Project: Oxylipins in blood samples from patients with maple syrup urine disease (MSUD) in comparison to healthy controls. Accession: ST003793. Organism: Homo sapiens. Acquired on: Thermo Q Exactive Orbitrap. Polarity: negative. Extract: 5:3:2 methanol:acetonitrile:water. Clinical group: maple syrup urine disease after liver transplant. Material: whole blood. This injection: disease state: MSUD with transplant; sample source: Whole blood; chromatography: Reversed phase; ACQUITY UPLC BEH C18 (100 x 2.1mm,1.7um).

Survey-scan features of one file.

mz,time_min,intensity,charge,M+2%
558.900,1.16,3.6e5,-,-
131.058,1.16,1.8e5,-,-
441.013,1.16,1.6e5,-,-
281.101,1.16,9.8e4,-,-
496.041,1.16,8.2e4,-,-
528.202,1.16,7.9e4,-,-
361.874,1.16,7.9e4,-,-
197.042,1.17,5.6e5,-,-
604.906,1.17,2.4e5,-,-
613.000,1.17,8.0e4,-,-
185.117,1.17,7.8e4,-,-
381.107,1.17,2.2e5,-,-
384.901,1.17,2.1e5,-,-
243.036,1.17,1.7e5,-,-
319.994,1.17,1.3e5,-,-
374.139,1.17,1.1e5,-,-
249.015,1.17,1.0e5,-,-
534.213,1.17,7.4e4,-,-
187.097,1.18,2.4e5,-,-
767.297,1.18,8.6e4,-,-
256.063,1.18,8.5e4,-,-
129.050,1.18,1.9e5,-,-
249.005,1.18,1.3e5,-,-
206.967,1.18,7.2e4,-,-
188.074,1.19,3.9e5,-,-
277.156,1.19,1.2e5,-,-
129.061,1.19,9.3e4,-,-
189.011,1.19,8.4e4,-,-
189.112,1.19,7.9e4,-,-
178.050,1.19,5.5e5,-,-
168.077,1.19,4.5e5,-,-
241.119,1.19,3.0e5,-,-
154.097,1.19,1.7e5,-,-
129.050,1.19,1.5e5,-,-
277.984,1.19,1.1e5,-,-
209.129,1.19,1.1e5,-,-
229.119,1.19,8.9e4,-,-
250.120,1.19,8.1e4,-,-
117.045,1.19,7.9e4,-,-
231.088,1.19,7.7e4,-,-
